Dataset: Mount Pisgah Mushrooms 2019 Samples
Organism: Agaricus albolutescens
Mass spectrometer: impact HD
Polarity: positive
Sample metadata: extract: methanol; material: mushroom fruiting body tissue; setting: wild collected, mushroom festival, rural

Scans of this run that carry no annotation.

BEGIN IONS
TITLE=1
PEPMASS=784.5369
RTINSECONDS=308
155.0489 28
185.1097 49
227.1597 96
233.1505 28
253.1776 40
261.1465 67
277.2038 24
283.1938 25
295.2243 27
298.2007 86
301.2081 24
315.1847 25
317.1983 70
332.1883 63
333.1947 23
340.2515 39
366.2684 28
374.2375 66
400.2521 33
411.2907 65
445.2766 77
489.3001 27
492.2709 26
493.2883 36
513.3409 46
524.3788 28
530.3726 30
558.3647 62
559.3694 24
626.4294 36
643.4557 38
671.4510 80
672.4534 37
756.5439 41
781.4854 24
784.5359 100
END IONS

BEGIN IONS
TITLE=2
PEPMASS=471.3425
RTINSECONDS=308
95.0553 14
105.0416 12
107.0575 14
109.0728 17
119.0598 18
121.0750 26
123.0913 11
131.0605 11
133.0764 22
135.0924 22
145.0782 15
147.0934 21
149.0736 13
157.0783 11
159.0954 18
161.1104 13
171.0950 13
173.1118 21
175.1264 21
185.1124 20
187.1285 21
189.1446 26
191.1604 15
199.1282 12
201.1452 15
202.0669 11
217.1411 19
227.1627 11
232.0803 12
235.1527 18
271.1943 13
311.1320 19
425.3354 15
433.3070 15
451.3150 15
471.3438 100
END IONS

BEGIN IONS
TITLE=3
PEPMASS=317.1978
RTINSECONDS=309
95.0561 11
105.0420 14
107.0570 20
109.0735 16
119.0594 17
121.0749 21
123.0899 14
131.0606 16
133.0768 20
137.0716 12
143.0621 15
145.0779 17
147.0576 28
147.0930 12
149.0724 36
157.0797 11
159.0952 28
163.0903 17
171.0595 15
171.0949 12
173.0752 12
173.1125 16
175.0911 12
183.0953 11
185.1119 17
187.0922 55
188.0963 11
199.0939 14
199.1311 11
213.1098 14
227.1279 11
253.1783 21
269.1770 19
271.1901 23
315.1859 16
317.1982 100
END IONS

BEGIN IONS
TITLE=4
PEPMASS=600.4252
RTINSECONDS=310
146.0213 5
156.0799 17
174.0916 3
202.0892 100
203.0920 12
363.2968 4
381.3082 13
399.3192 3
554.4191 5
600.4250 13
END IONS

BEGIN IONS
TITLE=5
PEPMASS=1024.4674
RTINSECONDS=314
68.9997 5
129.0293 5
155.0479 100
156.0515 8
173.0605 3
215.0738 19
241.0916 14
259.1035 6
301.1158 22
302.1202 4
327.1337 9
345.1461 6
387.1583 11
413.1708 4
431.1830 4
453.1693 4
473.1986 5
505.2889 13
539.2099 3
625.2533 3
1024.4658 13
END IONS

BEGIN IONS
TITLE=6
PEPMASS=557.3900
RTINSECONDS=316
90.0254 3
102.0268 3
109.0736 5
113.0425 4
121.0739 4
123.0906 6
131.0573 27
133.0763 3
135.0926 6
141.0421 5
143.0592 5
147.0957 5
149.1095 4
158.0952 71
159.0540 63
159.0981 12
160.0411 6
173.1113 4
177.0670 76
178.0698 7
187.0512 14
191.1578 5
212.0848 3
230.0979 23
231.0990 4
248.1094 14
253.1826 3
282.2668 11
310.2633 100
311.2670 19
381.3037 23
382.3099 5
397.3023 4
539.3786 5
555.3239 8
555.3581 6
END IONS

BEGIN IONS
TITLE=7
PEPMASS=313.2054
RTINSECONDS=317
81.0382 8
91.0251 9
95.0566 7
105.0415 6
107.0573 6
117.0438 11
129.0437 9
131.0611 12
133.0756 14
141.0463 11
143.0626 8
145.0785 7
147.0569 7
147.0931 9
155.0631 43
156.0684 6
157.0787 7
159.0950 29
169.0796 20
171.0956 13
173.1115 16
181.0824 6
183.0963 18
185.1125 11
187.0925 14
195.0976 6
197.1139 25
209.1155 5
210.1230 8
211.1305 36
212.1334 7
223.0700 12
225.1466 5
239.1653 5
253.1807 100
254.1846 24
END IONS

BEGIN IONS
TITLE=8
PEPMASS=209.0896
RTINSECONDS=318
77.0069 16
79.0231 8
95.0189 7
104.0221 11
105.0180 10
106.0375 100
107.0411 8
155.0653 5
165.0453 4
181.0793 4
209.0899 32
END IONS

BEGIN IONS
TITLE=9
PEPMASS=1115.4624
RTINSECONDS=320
155.0479 16
156.0512 4
173.0595 1
209.0899 1
215.0724 3
216.0768 1
241.0910 3
242.0946 1
250.1019 2
281.0869 1
301.1158 3
301.2034 1
302.1195 2
327.1344 1
345.1456 1
367.1280 2
387.1596 2
453.1695 4
513.1895 2
539.2110 3
599.2314 2
625.2472 4
626.2509 1
634.4115 2
685.2717 3
711.2816 4
771.3141 2
797.3265 3
857.3483 1
883.3664 2
969.4011 2
1029.4276 1
1055.4421 1
1111.5117 1
1112.5118 1
1115.4607 100
END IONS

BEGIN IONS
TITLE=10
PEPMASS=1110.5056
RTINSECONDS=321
69.0000 6
129.0304 5
155.0481 100
156.0512 10
173.0593 6
209.0893 6
215.0741 18
241.0923 17
259.1040 7
299.1879 4
301.1171 22
301.2028 3
302.1192 3
315.1845 3
317.2006 4
327.1346 13
345.1445 7
387.1592 10
388.1616 4
413.1771 4
451.3190 4
469.3277 5
473.1980 8
539.2065 3
622.0327 7
623.3622 3
625.2463 4
625.3859 4
673.4089 3
711.2885 3
1110.5044 10
END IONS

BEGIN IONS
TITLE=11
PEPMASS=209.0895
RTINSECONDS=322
77.0070 12
78.0140 9
79.0223 8
95.0200 7
104.0211 18
105.0260 10
106.0372 100
107.0400 8
209.0896 36
END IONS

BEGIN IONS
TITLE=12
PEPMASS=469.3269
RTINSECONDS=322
93.0399 69
95.0557 99
107.0578 56
109.0732 66
111.0533 60
119.0596 52
121.0755 96
133.0766 93
135.0927 100
137.0349 50
139.0506 55
145.0776 65
147.0939 59
149.0728 53
157.0791 88
159.0948 90
161.1102 83
171.0959 76
173.1126 75
175.1276 53
183.0972 75
185.1134 82
187.0928 54
187.1292 96
199.1286 67
209.1144 49
211.1313 50
239.1653 46
251.1651 79
253.1806 67
431.2889 56
433.3050 99
449.3008 81
451.3143 87
467.3094 81
469.3231 76
END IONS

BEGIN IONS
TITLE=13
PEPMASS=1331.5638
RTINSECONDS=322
147.0900 5
155.0471 30
184.0529 10
209.0897 54
210.0951 7
223.1201 5
241.0937 10
259.1053 7
267.1976 9
275.1494 6
283.1941 7
297.1729 5
299.1864 8
301.2025 8
303.2147 5
315.1841 9
317.1984 7
327.1304 5
328.1378 6
329.1645 6
331.1795 7
401.2253 5
467.3049 5
517.2264 5
615.4114 5
673.3938 6
675.3961 5
676.4335 4
677.4321 6
679.4194 5
689.4064 9
691.4199 5
693.4324 5
797.3276 4
844.4658 4
1331.5573 100
END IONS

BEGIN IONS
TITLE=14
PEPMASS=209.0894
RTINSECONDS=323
77.0065 18
78.0144 8
79.0226 8
95.0199 7
104.0211 16
105.0217 10
106.0372 100
107.0406 7
209.0897 34
END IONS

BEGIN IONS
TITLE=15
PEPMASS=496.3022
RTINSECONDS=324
81.0377 28
95.0555 21
107.0572 23
109.0740 25
119.0590 32
121.0762 24
133.0775 24
135.0922 33
137.0349 100
145.0773 30
147.0949 38
149.0715 28
157.0778 20
159.0939 24
161.1102 26
163.1272 19
173.1118 24
183.0948 25
187.0920 27
187.1307 21
189.1081 18
191.1595 30
201.1098 20
224.1303 19
227.1636 18
267.1594 17
269.1768 19
315.1832 21
337.2467 27
429.2760 19
447.2834 32
465.2934 26
493.3234 75
494.3266 31
494.3526 32
496.3076 23
END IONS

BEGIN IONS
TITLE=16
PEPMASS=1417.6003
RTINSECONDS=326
69.0004 2
155.0478 30
156.0516 5
173.0606 2
241.0918 13
242.0956 3
259.1030 5
327.1349 9
328.1371 4
345.1454 5
346.1485 2
413.1743 5
414.1783 2
431.1875 3
432.1890 2
453.1691 1
499.2137 2
500.2159 1
517.2240 2
518.2252 1
539.2072 2
603.2658 1
604.2684 1
625.2457 2
711.2873 2
797.3275 2
815.3374 2
883.3621 2
901.3739 1
969.4016 1
987.4125 1
1055.4403 1
1413.6490 2
1414.6470 3
1415.6582 1
1417.6002 100
END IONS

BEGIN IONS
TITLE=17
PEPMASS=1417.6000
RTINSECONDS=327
69.0010 2
155.0479 30
156.0503 5
173.0590 3
184.0514 2
241.0924 15
242.0954 5
259.1050 7
260.1091 2
299.1907 2
301.2035 2
315.1858 2
317.1987 2
327.1360 10
328.1392 4
345.1440 7
346.1502 3
413.1752 6
414.1798 3
431.1836 3
432.1924 2
453.1664 2
517.2234 2
518.2327 2
625.2484 2
674.4412 2
711.2881 3
729.2929 2
797.3285 3
798.3267 2
883.3622 3
901.3732 2
969.4004 2
1413.6415 2
1414.6479 2
1417.5988 100
END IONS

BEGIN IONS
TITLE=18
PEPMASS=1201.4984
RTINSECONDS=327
155.0472 15
156.0513 9
215.0742 5
241.0913 7
271.1944 5
285.2095 4
299.1885 9
301.1183 6
301.2053 6
315.1843 9
317.1978 6
327.1362 4
333.1963 5
387.1578 3
401.2236 4
513.1947 4
539.2062 4
549.3635 5
625.2460 4
675.4120 4
685.2748 4
691.4110 4
693.4351 3
696.4253 3
697.4223 3
710.4332 3
711.2945 3
711.4426 5
713.4427 3
719.4087 5
721.3959 3
797.3273 4
883.3718 3
969.4034 3
1198.5593 3
1201.4977 100
END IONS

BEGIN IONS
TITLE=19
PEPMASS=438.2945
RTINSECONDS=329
93.0415 39
95.0559 51
105.0402 36
107.0582 50
109.0741 54
121.0747 74
131.0612 78
133.0761 99
134.0811 49
135.0929 51
145.0273 41
145.0785 38
146.0362 100
147.0925 86
149.0740 42
149.1100 39
155.0076 36
157.0792 35
159.0942 77
161.1107 49
173.1124 69
175.1249 37
180.0602 55
185.1130 40
187.0929 92
191.1605 52
199.1274 42
200.0885 73
201.1432 35
209.0908 81
213.1110 33
246.1133 34
352.2180 81
369.2200 87
419.2910 34
438.2931 49
END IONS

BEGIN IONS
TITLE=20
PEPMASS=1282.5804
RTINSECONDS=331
69.0002 5
129.0293 3
155.0476 100
156.0510 8
173.0605 5
215.0745 20
241.0916 24
242.0955 3
259.1033 8
301.1164 32
302.1193 4
327.1335 20
328.1367 3
345.1447 9
387.1576 21
388.1613 4
413.1745 9
431.1857 6
473.1973 12
499.2143 4
517.2256 3
559.2378 7
645.2748 4
1282.5793 18
END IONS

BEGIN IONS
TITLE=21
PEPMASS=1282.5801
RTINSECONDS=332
69.0003 5
129.0301 4
155.0477 100
156.0514 9
173.0593 5
215.0739 19
241.0918 25
242.0951 4
259.1048 7
301.1172 26
302.1205 5
327.1332 17
345.1448 9
387.1585 15
388.1610 4
413.1728 7
431.1868 4
473.1996 10
559.2374 5
645.2804 4
1282.5793 12
END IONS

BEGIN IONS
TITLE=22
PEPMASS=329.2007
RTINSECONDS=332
95.0553 5
105.0414 6
107.0582 4
109.0735 30
121.0747 7
131.0608 5
133.0393 5
135.0928 5
145.0422 4
147.0564 12
147.0946 5
149.0732 51
157.0436 6
159.0941 8
161.0748 5
163.0888 5
171.0595 12
171.0958 5
173.1122 4
175.0907 25
187.0922 58
188.0953 8
189.1075 21
197.1125 5
199.0943 10
201.1083 10
203.0906 7
203.1246 5
213.1087 16
215.1274 5
227.1280 10
243.1948 6
253.1804 10
269.1774 6
271.1921 100
272.1958 15
END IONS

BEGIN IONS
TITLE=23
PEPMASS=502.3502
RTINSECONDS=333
95.0560 8
109.0374 7
109.0732 9
119.0589 7
121.0751 10
123.0905 8
133.0760 9
135.0923 9
137.0354 100
138.0389 10
145.0777 9
147.0937 8
155.0479 11
159.0947 12
161.1106 9
171.0956 9
173.1116 16
175.1272 10
185.1125 11
187.1278 7
199.1297 10
213.1459 8
253.1806 8
295.2304 9
311.2266 9
312.2328 13
313.2404 10
321.2468 8
330.2455 9
339.2587 8
365.2754 15
383.2859 22
431.2888 19
449.2999 25
450.3025 9
467.3096 10
END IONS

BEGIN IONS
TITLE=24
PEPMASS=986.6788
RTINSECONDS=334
137.0351 50
138.0394 5
155.0474 14
311.2218 5
313.2419 18
315.1856 6
317.1974 6
329.2376 5
330.2469 9
353.2030 5
383.2858 6
431.2895 32
432.2945 11
433.3033 11
449.3004 97
450.3051 28
451.3154 24
452.3182 6
467.3112 100
468.3149 32
469.3269 26
470.3297 8
483.3085 8
485.3220 34
486.3255 11
487.3326 6
489.2982 7
491.3103 27
501.3514 17
502.3494 17
503.3563 6
505.2923 13
507.3054 67
508.3103 12
509.3129 6
523.3351 17
END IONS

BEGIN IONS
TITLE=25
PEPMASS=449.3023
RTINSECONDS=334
95.0561 34
107.0574 36
109.0737 44
119.0595 34
121.0750 73
123.0908 41
133.0769 85
135.0929 100
137.0346 46
143.0612 41
145.0779 57
157.0787 55
159.0950 83
171.0959 92
173.1115 83
183.0966 52
185.1130 69
197.1123 45
199.1302 43
209.1146 37
211.1303 42
225.1476 43
227.1258 49
251.1647 44
253.1815 37
255.1602 42
267.1638 40
269.1764 58
291.1971 38
299.1879 59
309.2083 76
310.2155 39
311.2259 34
337.2435 45
433.3041 63
449.3010 38
END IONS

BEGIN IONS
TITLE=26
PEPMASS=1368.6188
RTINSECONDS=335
69.0000 5
129.0294 3
155.0480 100
156.0518 8
173.0606 5
215.0746 20
241.0920 29
242.0961 3
259.1036 8
301.1172 29
302.1198 5
327.1342 23
328.1375 4
345.1462 9
387.1576 22
388.1610 5
413.1745 11
431.1846 6
473.1980 14
474.2032 3
499.2138 6
517.2238 4
559.2368 8
645.2759 4
1368.6194 20
END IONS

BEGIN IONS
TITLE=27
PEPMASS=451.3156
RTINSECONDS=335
95.0562 31
107.0582 52
109.0732 39
119.0593 33
121.0747 86
131.0592 32
133.0760 55
135.0927 64
145.0779 51
147.0931 60
157.0781 46
159.0945 65
171.0959 86
173.1115 73
183.0983 43
185.1135 69
187.1283 42
195.0991 33
197.1130 38
201.1450 34
209.1133 36
211.1302 52
213.1459 37
223.1320 32
225.1478 33
227.1273 58
239.1625 37
251.1641 44
269.1767 45
299.1891 38
309.2099 62
310.2160 37
311.2278 33
433.3068 66
449.3028 32
451.3148 100
END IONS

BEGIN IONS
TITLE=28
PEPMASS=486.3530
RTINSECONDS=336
95.0559 42
109.0738 60
119.0596 46
121.0750 100
123.0912 47
133.0760 67
135.0922 100
137.0354 53
145.0782 56
147.0934 70
149.1093 44
157.0796 61
159.0953 64
161.1111 44
171.0957 69
173.1120 72
183.0972 43
185.1125 85
187.1283 81
197.1147 53
199.1300 63
211.1305 44
213.1466 52
225.1476 49
251.1656 40
253.1800 48
255.1961 51
267.1611 42
269.1760 40
431.2884 42
433.3050 64
449.2991 81
451.3156 91
453.3323 47
467.3111 43
469.3246 39
END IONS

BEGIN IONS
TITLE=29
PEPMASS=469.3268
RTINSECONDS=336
95.0563 41
105.0416 44
107.0574 55
109.0734 72
119.0591 57
121.0745 83
123.0908 47
133.0763 100
135.0925 81
137.0354 44
145.0774 61
147.0936 68
149.1088 45
157.0789 50
159.0946 77
161.1110 62
171.0957 41
173.1120 68
175.1278 47
185.1127 55
187.1283 84
189.1442 54
199.1290 46
201.1460 66
203.1615 41
213.1468 54
215.1617 37
217.1785 37
227.1631 43
245.1750 56
253.1797 53
255.1957 51
271.1923 42
323.2629 42
341.2745 78
449.2991 55
END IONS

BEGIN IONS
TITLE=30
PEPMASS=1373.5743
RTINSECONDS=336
68.9989 2
155.0474 26
156.0524 4
215.0740 4
216.0783 2
241.0907 6
242.0944 2
301.1167 5
301.2030 1
302.1218 2
327.1342 3
328.1348 2
345.1432 1
387.1566 4
388.1640 2
413.1776 2
453.1668 2
473.1967 2
474.2036 2
539.2117 2
599.2228 2
625.2490 3
685.2692 2
711.2910 3
771.3085 2
797.3263 3
857.3522 2
883.3709 2
884.3606 1
969.4074 2
1029.4169 1
1055.4490 2
1369.6288 2
1370.6173 3
1371.6281 2
1373.5747 100
END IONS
